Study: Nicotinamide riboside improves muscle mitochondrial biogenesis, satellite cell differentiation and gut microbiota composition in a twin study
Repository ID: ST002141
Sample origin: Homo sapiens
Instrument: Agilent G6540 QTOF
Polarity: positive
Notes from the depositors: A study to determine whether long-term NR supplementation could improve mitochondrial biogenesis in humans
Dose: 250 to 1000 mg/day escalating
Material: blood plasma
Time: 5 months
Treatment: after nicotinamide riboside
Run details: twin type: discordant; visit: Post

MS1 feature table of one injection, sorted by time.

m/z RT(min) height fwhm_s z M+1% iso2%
804.841 4.73 8.2e2 4 - - -
385.291 4.73 6.3e2 7 - - -
1485.708 4.73 5.0e2 6 - - -
261.130 4.74 5.3e2 9 - - -
976.813 4.74 4.7e2 7 - - -
840.832 4.74 4.2e2 4 - - -
1212.762 4.75 1.2e3 10 1 34 -
1043.801 4.75 8.8e2 10 1 53 -
703.864 4.75 8.2e2 9 1 41 -
531.384 4.75 6.4e2 6 - - -
92.981 4.75 5.8e2 2 - - -
443.332 4.76 1.1e3 9 1 45 -
872.828 4.76 1.1e3 7 - - -
487.358 4.76 9.2e2 7 - - -
1552.696 4.76 8.0e2 7 1 53 -
473.341 4.76 5.9e2 6 - - -
575.411 4.76 3.9e2 5 - - -
545.403 4.76 3.7e2 5 - - -
1485.214 4.77 6.8e2 7 - - -
457.347 4.77 6.3e2 9 - - -
1213.266 4.77 5.7e2 8 - - -
54.923 4.77 5.2e2 5 - - -
341.264 4.77 5.1e2 7 - - -
106.043 4.77 4.1e2 5 - - -
217.105 4.78 1.4e3 7 - - -
1416.726 4.78 1.0e3 8 - - -
65.019 4.78 9.6e2 8 - - -
1247.261 4.78 8.0e2 6 2 115 -
359.122 4.78 6.4e2 4 - - -
413.320 4.78 5.9e2 7 - - -
1553.196 4.78 5.7e2 6 - - -
1349.238 4.78 5.4e2 8 - - -
1587.193 4.78 5.4e2 7 2 119 -
907.323 4.78 4.7e2 5 - - -
311.255 4.78 3.9e2 6 - - -
1518.704 4.79 2.2e3 9 1 31 19
1076.791 4.79 1.4e3 9 1 32 -
355.282 4.79 1.1e3 4 - - -
1484.714 4.79 9.5e2 9 - - -
1281.252 4.79 6.5e2 8 - - -
1077.290 4.79 5.8e2 9 2 75 -
1315.241 4.79 5.8e2 7 2 144 -
1009.297 4.79 5.7e2 9 - - -
1519.206 4.79 5.6e2 5 2 120 -
1111.284 4.79 5.4e2 7 2 171 -
173.079 4.80 2.1e3 21 - - -
1144.775 4.80 1.4e3 8 - - -
1348.736 4.80 1.1e3 8 - - -
907.826 4.80 8.4e2 9 1 48 -
1145.284 4.80 7.1e2 9 - - -
1451.225 4.80 6.7e2 7 2 126 -
369.296 4.80 6.4e2 10 - - -
1179.270 4.80 5.3e2 8 2 179 -
237.233 4.80 5.3e2 4 - - -
215.124 4.80 5.0e2 4 - - -
527.430 4.80 4.8e2 4 - - -
1280.751 4.81 1.3e3 8 - - -
570.454 4.81 1.0e3 7 - - -
259.152 4.81 5.9e2 9 - - -
975.312 4.81 5.1e2 9 - - -
245.137 4.81 3.9e2 7 - - -
1152.775 4.82 6.2e2 6 - - -
559.518 4.82 4.7e2 5 - - -
125.107 4.83 1.6e3 18 - - -
608.875 4.83 1.2e3 10 - - -
360.323 4.83 1.1e3 13 - - -
125.033 4.83 7.6e2 5 - - -
216.921 4.83 7.5e2 2 - - -
199.130 4.83 6.3e2 8 - - -
139.049 4.83 6.1e2 6 - - -
1288.742 4.83 4.7e2 4 - - -
1508.676 4.83 4.5e2 6 - - -
1440.694 4.83 4.3e2 4 - - -
628.498 4.83 3.7e2 6 - - -
195.150 4.83 3.7e2 4 - - -
828.806 4.84 8.8e2 10 - - -
964.776 4.84 8.0e2 7 - - -
1168.738 4.84 7.1e2 5 - - -
1100.754 4.84 5.1e2 9 - - -
1372.703 4.84 5.0e2 5 - - -
1220.759 4.84 5.0e2 5 - - -
1084.781 4.84 4.9e2 6 - - -
880.824 4.84 4.6e2 6 - - -
429.316 4.84 4.5e2 4 - - -
1152.763 4.84 4.1e2 6 - - -
1071.779 4.84 4.0e2 4 - - -
896.797 4.85 8.3e2 8 - - -
658.508 4.85 6.8e2 26 - - -
948.812 4.85 6.8e2 5 - - -
964.787 4.85 6.8e2 7 - - -
413.269 4.85 6.3e2 5 - - -
1304.713 4.85 6.1e2 4 - - -
1032.774 4.85 5.5e2 6 - - -
331.208 4.85 4.6e2 6 - - -
210.159 4.85 4.6e2 10 - - -
1016.800 4.85 4.5e2 5 - - -
266.222 4.85 4.4e2 4 - - -
1576.668 4.85 4.2e2 5 - - -
540.888 4.86 1.0e3 8 - - -
212.142 4.86 8.1e2 7 - - -
243.287 4.86 7.8e2 23 - - -
406.329 4.86 7.4e2 15 - - -
1236.731 4.86 6.8e2 4 - - -
744.849 4.86 6.6e2 5 - - -
123.055 4.86 4.6e2 8 - - -
694.829 4.86 4.4e2 10 - - -
364.341 4.87 1.0e3 20 - - -
527.434 4.87 7.4e2 17 - - -
1032.764 4.87 6.6e2 7 - - -
237.168 4.87 5.4e2 4 - - -
557.445 4.87 4.5e2 5 - - -
311.313 4.87 4.3e2 12 - - -
156.114 4.87 4.3e2 5 - - -
830.802 4.87 4.0e2 8 - - -
395.356 4.88 7.4e2 35 - - -
453.395 4.88 4.9e2 8 - - -
409.372 4.88 4.8e2 7 - - -
308.291 4.88 4.7e2 9 - - -
363.309 4.88 4.7e2 8 - - -
322.288 4.88 4.1e2 4 - - -
358.368 4.88 3.8e2 10 - - -
194.022 4.89 2.0e3 2 - - -
329.995 4.89 1.3e3 2 - - -
133.031 4.89 1.2e3 4 - - -
556.855 4.89 1.1e3 5 - - -
533.956 4.89 9.8e2 3 - - -
513.414 4.89 6.2e2 10 - - -
941.878 4.89 6.1e2 2 - - -
497.422 4.89 5.4e2 32 - - -
90.935 4.89 4.3e2 7 - - -
104.053 4.89 4.2e2 2 - - -
391.335 4.89 3.8e2 4 - - -
193.145 4.89 3.7e2 4 - - -
182.079 4.90 1.7e3 3 - - -
144.101 4.90 1.4e3 6 - - -
198.052 4.90 7.8e2 2 - - -
59.060 4.90 6.2e2 26 - - -
143.118 4.90 6.2e2 32 - - -
707.487 4.90 5.4e2 7 - - -
676.862 4.90 4.4e2 10 - - -
760.819 4.91 9.3e2 10 - - -
218.921 4.91 7.3e2 10 - - -
114.055 4.91 7.0e2 17 - - -
679.510 4.91 4.4e2 17 - - -
266.169 4.91 4.2e2 6 - - -
354.893 4.91 3.9e2 8 - - -
265.114 4.91 3.8e2 4 - - -
250.178 4.92 1.0e3 10 - - -
692.831 4.92 1.0e3 11 - - -
382.380 4.92 9.6e2 6 - - -
584.472 4.92 7.5e2 26 - - -
435.320 4.92 5.6e2 15 - - -
615.484 4.92 4.4e2 15 - - -
556.859 4.93 1.1e3 12 - - -
624.847 4.93 9.5e2 12 - - -
212.146 4.93 6.8e2 15 - - -
559.512 4.93 4.8e2 4 - - -
195.185 4.93 4.5e2 10 - - -
216.922 4.94 1.8e3 9 - - -
408.368 4.94 1.5e3 71 - - -
488.871 4.94 1.2e3 12 - - -
144.103 4.94 7.3e2 4 - - -
425.364 4.94 4.6e2 10 - - -
546.832 4.94 4.0e2 7 - - -
171.147 4.94 3.7e2 7 - - -
142.097 4.95 6.9e2 16 - - -
541.449 4.95 5.2e2 32 - - -
312.324 4.95 4.7e2 2 - - -
762.819 4.95 3.9e2 8 - - -
420.885 4.96 1.0e3 12 - - -
469.391 4.96 6.0e2 26 - - -
644.493 4.96 4.7e2 15 - - -
215.125 4.96 4.7e2 4 - - -
490.870 4.96 4.5e2 9 - - -
478.843 4.96 4.1e2 5 - - -
105.954 4.97 9.2e2 13 - - -
157.133 4.97 3.9e2 12 - - -
322.284 4.98 5.0e2 8 - - -
103.955 4.99 1.8e3 15 - - -
352.896 4.99 1.0e3 10 - - -
685.432 4.99 5.6e2 16 - - -
128.081 4.99 5.0e2 10 - - -
182.081 4.99 4.0e2 4 - - -
203.064 4.99 3.8e2 15 - - -
160.098 5.00 1.5e3 4 - - -
413.266 5.00 9.1e2 16 1 36 -
308.296 5.00 7.6e2 11 - - -
251.183 5.00 6.3e2 11 - - -
708.494 5.00 4.6e2 10 - - -
450.320 5.01 5.0e2 17 - - -
497.429 5.01 4.3e2 4 - - -
350.326 5.02 1.4e3 89 - - -
453.402 5.02 5.6e2 5 - - -
111.091 5.02 4.0e2 3 - - -
280.987 5.03 2.1e3 4 - - -
468.389 5.03 1.4e3 45 - - -
309.226 5.03 5.5e2 32 - - -
593.020 5.04 2.2e3 3 - - -
259.005 5.04 1.8e3 3 - - -
348.976 5.04 1.1e3 6 - - -
382.378 5.04 9.5e2 9 - - -
234.983 5.04 9.1e2 3 - - -
538.986 5.04 5.4e2 2 - - -
136.113 5.04 5.0e2 9 - - -
424.991 5.04 4.4e2 2 - - -
570.457 5.05 1.4e3 120 - - -
178.086 5.05 1.3e3 3 - - -
512.415 5.05 1.2e3 38 1 30 -
460.969 5.05 9.1e2 4 - - -
600.467 5.05 7.5e2 17 - - -
316.321 5.05 5.3e2 10 - - -
281.195 5.05 4.2e2 7 - - -
270.959 5.06 1.0e3 6 - - -
141.101 5.06 5.7e2 7 - - -
227.155 5.06 5.6e2 12 - - -
391.343 5.06 4.3e2 9 - - -
333.301 5.07 4.1e2 7 - - -
413.267 5.08 9.8e2 4 - - -
339.344 5.08 8.1e2 14 - - -
362.925 5.08 6.1e2 6 - - -
378.324 5.08 5.9e2 12 - - -
923.012 5.08 4.5e2 12 - - -
450.316 5.08 4.1e2 9 - - -
180.049 5.09 1.4e3 5 - - -
266.223 5.09 8.1e2 10 - - -
251.187 5.09 7.2e2 3 - - -
158.067 5.09 7.1e2 7 - - -
208.134 5.09 5.6e2 24 - - -
241.155 5.10 1.4e3 21 - - -
439.382 5.10 8.4e2 39 - - -
225.130 5.10 4.8e2 9 - - -
199.130 5.10 4.7e2 6 - - -
158.965 5.11 2.2e3 7 - - -
391.284 5.11 9.4e2 14 - - -
55.054 5.11 8.5e2 2 - - -
336.311 5.11 7.6e2 5 - - -
537.536 5.11 6.4e2 13 1 41 -
571.461 5.11 5.6e2 27 - - -
322.288 5.11 5.3e2 6 - - -
425.365 5.11 5.1e2 21 - - -
60.080 5.12 9.7e2 4 - - -
295.212 5.12 7.1e2 15 - - -
242.222 5.12 5.1e2 16 - - -
162.722 5.12 4.5e2 4 - - -
359.124 5.13 1.5e3 4 - - -
103.039 5.13 7.7e2 3 - - -
215.138 5.13 5.6e2 10 - - -
200.069 5.13 4.9e2 2 - - -
778.516 5.13 4.9e2 3 - - -
300.202 5.13 3.8e2 4 - - -
430.161 5.14 2.2e3 4 1 24 -
296.010 5.14 1.5e3 2 - - -
154.026 5.14 1.5e3 3 - - -
217.993 5.14 8.2e2 4 - - -
386.123 5.14 7.1e2 4 - - -
284.910 5.14 6.9e2 6 - - -
527.432 5.14 6.6e2 11 - - -
228.022 5.14 6.4e2 4 - - -
158.092 5.14 4.8e2 6 - - -
779.518 5.14 4.0e2 2 - - -
160.108 5.15 1.2e3 4 - - -
237.170 5.15 8.5e2 36 - - -
174.123 5.15 7.1e2 22 - - -
266.171 5.15 6.0e2 6 - - -
601.471 5.15 3.8e2 4 - - -
496.420 5.16 1.4e3 36 - - -
556.441 5.16 9.3e2 82 - - -
209.137 5.16 5.7e2 28 - - -
707.491 5.17 6.5e2 5 1 61 -
244.191 5.17 4.5e2 13 - - -
172.110 5.17 4.1e2 6 - - -
90.935 5.17 3.9e2 4 - - -
382.378 5.18 1.0e3 12 - - -
312.325 5.18 4.7e2 13 - - -
109.076 5.19 5.2e2 8 - - -
559.516 5.19 5.0e2 28 - - -
144.103 5.19 4.4e2 4 - - -
173.079 5.20 1.5e3 6 - - -
222.112 5.20 1.1e3 35 - - -
243.289 5.20 5.9e2 6 - - -
664.456 5.20 4.3e2 16 - - -
210.162 5.20 4.1e2 11 - - -
272.233 5.21 5.4e2 11 - - -
115.086 5.21 4.2e2 10 - - -
139.122 5.22 1.3e3 4 - - -
311.312 5.22 7.1e2 2 - - -
452.394 5.23 1.4e3 46 - - -
129.102 5.23 9.2e2 8 - - -
686.439 5.23 3.7e2 4 - - -
205.068 5.24 1.9e3 3 - - -
308.294 5.24 6.3e2 26 - - -
208.131 5.24 6.3e2 7 - - -
644.494 5.24 5.5e2 17 - - -
391.342 5.24 3.7e2 20 - - -
80.948 5.25 1.5e3 30 - - -
196.126 5.25 6.4e2 8 - - -
363.310 5.25 3.9e2 15 - - -
251.184 5.26 7.9e2 16 - - -
156.948 5.26 5.4e2 7 - - -
288.087 5.28 8.4e2 5 - - -
685.434 5.29 9.9e2 20 - - -
281.198 5.29 8.0e2 3 - - -
256.176 5.29 7.3e2 11 - - -
180.086 5.29 4.6e2 4 - - -
227.174 5.30 7.0e2 21 - - -
281.195 5.30 5.5e2 8 - - -
386.123 5.31 9.6e2 18 - - -
199.128 5.31 8.7e2 9 - - -
348.100 5.31 6.8e2 4 - - -
300.202 5.31 4.3e2 6 - - -
158.092 5.31 4.1e2 15 - - -
226.190 5.31 3.8e2 4 - - -
295.211 5.32 7.2e2 18 - - -
223.155 5.32 6.2e2 9 - - -
336.315 5.32 5.8e2 14 - - -
450.322 5.32 5.7e2 4 - - -
330.098 5.32 5.1e2 20 - - -
153.100 5.32 4.7e2 6 - - -
432.119 5.32 4.2e2 7 - - -
289.071 5.32 4.2e2 11 - - -
123.044 5.33 2.1e3 2 - - -
168.123 5.33 1.1e3 10 - - -
239.149 5.33 9.5e2 20 - - -
528.197 5.33 7.9e2 11 - - -
472.168 5.33 6.2e2 7 - - -
513.416 5.33 4.6e2 18 - - -
133.084 5.33 4.2e2 9 - - -
557.445 5.33 4.0e2 4 - - -
359.124 5.34 1.7e3 20 1 36 -
416.146 5.34 1.5e3 9 1 39 -
119.049 5.34 8.4e2 3 - - -
79.989 5.34 7.9e2 24 - - -
599.235 5.34 7.2e2 15 - - -
446.136 5.34 3.9e2 15 - - -
221.095 5.35 8.8e2 5 - - -
225.132 5.35 8.7e2 5 - - -
334.137 5.35 7.8e2 7 - - -
256.176 5.35 5.8e2 5 - - -
138.057 5.35 5.0e2 13 - - -
316.322 5.35 5.0e2 18 - - -
362.018 5.35 4.3e2 2 - - -
413.266 5.36 1.8e3 19 - - -
208.134 5.36 6.8e2 8 - - -
376.301 5.36 6.0e2 5 - - -
527.429 5.36 5.9e2 4 - - -
384.345 5.36 4.0e2 7 - - -
131.163 5.36 3.8e2 10 - - -
571.457 5.37 6.0e2 14 - - -
457.160 5.37 4.5e2 15 - - -
171.185 5.37 3.8e2 10 - - -
132.102 5.38 1.4e3 23 - - -
367.143 5.38 7.9e2 7 - - -
686.437 5.38 5.0e2 14 - - -
148.095 5.38 4.7e2 9 - - -
276.145 5.39 1.6e3 4 - - -
65.019 5.39 4.3e2 13 - - -
409.368 5.39 4.3e2 15 - - -
679.507 5.39 3.9e2 12 - - -
394.350 5.40 1.9e3 7 - - -
89.060 5.40 4.6e2 15 - - -
144.102 5.41 1.9e3 4 - - -
212.146 5.41 1.0e3 26 - - -
196.126 5.41 5.7e2 14 - - -
143.081 5.41 5.5e2 5 - - -
265.115 5.41 5.3e2 12 - - -
212.172 5.41 5.2e2 5 - - -
472.170 5.41 3.8e2 12 - - -
220.031 5.42 1.3e3 11 - - -
432.159 5.42 4.8e2 4 - - -
221.026 5.43 1.4e3 15 - - -
377.325 5.43 7.1e2 34 - - -
223.154 5.43 7.0e2 14 - - -
195.184 5.43 4.6e2 10 - - -
322.285 5.43 4.4e2 6 - - -
227.175 5.44 8.4e2 7 - - -
333.300 5.44 5.1e2 18 - - -
288.088 5.44 5.0e2 9 - - -
114.065 5.44 4.9e2 22 - - -
210.159 5.44 4.8e2 24 - - -
569.380 5.44 4.6e2 13 - - -
408.370 5.45 1.1e3 7 - - -
241.130 5.45 9.2e2 2 - - -
239.149 5.45 9.1e2 15 - - -
145.985 5.45 6.8e2 7 - - -
358.306 5.45 5.7e2 8 - - -
156.113 5.45 5.5e2 29 - - -
163.060 5.45 5.4e2 6 - - -
469.394 5.45 4.8e2 16 - - -
206.061 5.45 4.3e2 8 - - -
188.103 5.46 6.8e2 4 - - -
265.022 5.46 5.4e2 12 - - -
199.102 5.46 4.9e2 13 - - -
275.008 5.46 4.0e2 6 - - -
180.087 5.47 1.8e3 10 - - -
501.198 5.47 1.6e3 19 - - -
414.269 5.47 6.4e2 20 - - -
155.082 5.48 1.0e3 4 - - -
527.431 5.48 5.2e2 8 - - -
145.098 5.49 9.4e2 5 - - -
311.314 5.49 5.8e2 5 - - -
